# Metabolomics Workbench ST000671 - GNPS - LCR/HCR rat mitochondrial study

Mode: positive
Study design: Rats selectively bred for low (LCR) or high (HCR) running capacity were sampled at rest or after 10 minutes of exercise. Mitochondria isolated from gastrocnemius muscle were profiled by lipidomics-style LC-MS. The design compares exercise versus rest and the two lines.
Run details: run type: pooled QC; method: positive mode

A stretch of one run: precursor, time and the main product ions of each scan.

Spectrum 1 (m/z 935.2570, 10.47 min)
m=935.2559 i=100
m=630.9013 i=6
m=614.8872 i=1
m=100.1150 i=2

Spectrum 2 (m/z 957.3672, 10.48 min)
m=957.3644 i=100
m=699.5355 i=3
m=119.0822 i=1
m=59.0630 i=12

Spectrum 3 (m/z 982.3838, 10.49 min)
m=982.3853 i=100
m=924.2900 i=42
m=100.1115 i=5
m=88.1156 i=34

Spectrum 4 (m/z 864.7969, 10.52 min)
m=864.7881 i=100
m=847.7313 i=2
m=847.6158 i=1
m=806.5659 i=10
m=806.5342 i=1
m=777.5630 i=7
m=721.4926 i=1
m=679.4094 i=5
m=605.5408 i=5
m=604.5474 i=1
m=603.5362 i=2
m=593.5537 i=4
m=592.5344 i=1
m=591.5464 i=2
m=591.5232 i=8
m=590.5217 i=8
m=589.5135 i=2
m=579.5304 i=3
m=579.5100 i=1
m=578.5510 i=1
m=578.5265 i=1
m=578.5115 i=1
m=577.5359 i=1
m=577.5090 i=7
m=577.4814 i=2
m=576.5112 i=7
m=575.5131 i=1
m=567.5250 i=7
m=566.5231 i=9
m=565.5081 i=10
m=564.4977 i=6
m=563.5096 i=5
m=562.4933 i=3
m=552.4911 i=1
m=549.4978 i=1
m=184.0747 i=1

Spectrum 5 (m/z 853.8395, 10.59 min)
m=853.8334 i=100
m=818.6553 i=2
m=817.6703 i=2
m=802.6215 i=1
m=581.5480 i=2
m=580.5361 i=12
m=580.5001 i=3
m=579.5276 i=14
m=578.5214 i=10
m=554.5187 i=2
m=554.5009 i=3
m=553.5089 i=11
m=552.5013 i=8
m=551.4954 i=2
m=551.4865 i=1

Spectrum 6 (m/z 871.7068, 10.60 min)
m=871.9000 i=1
m=871.8650 i=22
m=871.7150 i=100
m=871.6836 i=16
m=871.5979 i=6
m=871.5416 i=4
m=871.4957 i=2

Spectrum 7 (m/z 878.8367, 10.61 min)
m=861.7763 i=7
m=605.5413 i=78
m=604.5383 i=64
m=603.5345 i=22
m=581.5421 i=32
m=580.5367 i=32
m=579.5283 i=100
m=578.5219 i=92
m=577.5145 i=63
m=576.5084 i=38
m=575.5062 i=11

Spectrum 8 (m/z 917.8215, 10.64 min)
m=917.8298 i=100
m=900.8046 i=1
m=899.7549 i=1
m=899.7311 i=1
m=881.7590 i=3
m=857.7276 i=1
m=857.7001 i=3
m=630.5515 i=1
m=618.5764 i=2
m=618.5419 i=4
m=614.9052 i=2
m=613.8897 i=15
m=612.9123 i=1
m=612.8811 i=16
m=611.8776 i=2
m=604.5296 i=1
m=323.1102 i=2
m=215.1792 i=1
m=59.0625 i=4

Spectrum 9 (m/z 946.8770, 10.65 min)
m=946.8716 i=100
m=911.9141 i=1
m=888.7721 i=2
m=823.7941 i=1
m=675.5383 i=1
m=645.9435 i=9
m=644.9432 i=7
m=644.9257 i=2
m=643.9730 i=1
m=643.9391 i=11
m=642.9248 i=21
m=641.9249 i=8
m=641.9045 i=3
m=613.8990 i=2
m=612.8933 i=7
m=612.8626 i=1
m=611.8858 i=15
m=610.9143 i=1
m=610.8672 i=6
m=609.8768 i=6
m=100.1142 i=2
m=88.1137 i=6

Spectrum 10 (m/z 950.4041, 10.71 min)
m=950.4138 i=100
m=826.8235 i=8
m=646.9448 i=8
m=645.9498 i=63
m=644.9622 i=3
m=644.9320 i=6
m=614.8737 i=5
m=613.8903 i=36

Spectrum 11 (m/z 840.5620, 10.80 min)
m=840.5595 i=100
m=823.5514 i=12
m=766.7560 i=28
m=766.7231 i=9
m=701.7103 i=8
m=700.6863 i=8
m=277.2178 i=5

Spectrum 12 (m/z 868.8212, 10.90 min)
m=868.8235 i=100
m=581.5407 i=87
m=580.5381 i=85
m=579.5344 i=27

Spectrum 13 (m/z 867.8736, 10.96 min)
m=580.5381 i=100
m=579.5342 i=54

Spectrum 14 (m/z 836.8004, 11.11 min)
m=749.5302 i=14
m=716.4537 i=9
m=651.5344 i=85
m=579.5375 i=100
m=579.5098 i=10
m=563.5195 i=12
m=563.4995 i=12
m=551.4984 i=65
m=184.0732 i=38

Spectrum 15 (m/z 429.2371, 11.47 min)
m=429.2426 i=100
m=102.1273 i=5

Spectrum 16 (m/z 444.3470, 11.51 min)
m=427.3689 i=23
m=427.3052 i=100
m=315.1803 i=49
m=277.2138 i=5
m=165.0938 i=4
m=102.1300 i=5

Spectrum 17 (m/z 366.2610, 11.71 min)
m=366.2614 i=31
m=331.9567 i=5
m=314.9276 i=5
m=296.9095 i=7
m=279.0941 i=100
m=204.0535 i=5
m=201.0488 i=9
m=186.0492 i=5
m=88.1138 i=46

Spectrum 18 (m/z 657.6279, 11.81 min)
m=657.6268 i=100
m=622.4341 i=3
m=592.3757 i=23
m=580.3431 i=8
m=468.4113 i=1
m=440.3913 i=1
m=440.3718 i=4
m=439.3810 i=2
m=310.0561 i=2
m=310.0464 i=5
m=309.0463 i=7

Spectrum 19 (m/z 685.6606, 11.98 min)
m=685.6595 i=100
m=668.4625 i=2
m=581.5283 i=1
m=468.4370 i=2
m=468.4126 i=6
m=467.4188 i=1
m=440.3793 i=4
m=429.0957 i=2
m=412.3474 i=2
m=123.1153 i=1

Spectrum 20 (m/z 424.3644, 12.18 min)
m=424.3636 i=100
m=366.1082 i=5
m=339.1562 i=38
m=339.1457 i=5
m=337.2297 i=15
m=239.1449 i=51
m=88.1125 i=13

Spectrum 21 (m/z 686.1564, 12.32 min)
m=686.1636 i=100
m=123.1161 i=5

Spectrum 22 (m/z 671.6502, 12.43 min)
m=671.6443 i=100
m=635.0959 i=1
m=123.1169 i=1

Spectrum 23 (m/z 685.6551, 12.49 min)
m=685.6599 i=100
m=649.1172 i=1
m=468.4315 i=1

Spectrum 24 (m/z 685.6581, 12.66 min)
m=685.6602 i=100
m=649.1293 i=2
m=468.4159 i=2
m=295.1568 i=1
m=123.1144 i=1

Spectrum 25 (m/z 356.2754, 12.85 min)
m=356.2743 i=100
m=295.9458 i=17
m=260.9376 i=12
m=242.9270 i=13
m=227.1285 i=88
m=165.0930 i=13
m=128.9524 i=6
m=121.0625 i=19

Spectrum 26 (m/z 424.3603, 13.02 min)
m=424.3656 i=100
m=407.3472 i=9
m=407.3329 i=26
m=339.1528 i=24
m=239.1462 i=42

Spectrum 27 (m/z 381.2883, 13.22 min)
m=320.9469 i=100
m=320.9295 i=37
m=260.9552 i=45
m=238.9304 i=14
m=88.1164 i=8

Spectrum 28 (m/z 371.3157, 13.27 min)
m=371.3202 i=100
m=267.0023 i=51
m=88.1116 i=44
m=59.0637 i=64

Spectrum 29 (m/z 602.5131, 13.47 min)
m=416.2591 i=40
m=212.1173 i=29
m=100.1139 i=15
m=88.1129 i=100

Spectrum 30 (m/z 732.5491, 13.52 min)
m=732.5479 i=100
m=715.5328 i=2
m=603.3947 i=2
m=547.3354 i=13
m=491.2787 i=1
m=309.1878 i=2
m=283.1695 i=2
m=184.0748 i=4
m=177.1108 i=2
m=133.0954 i=4
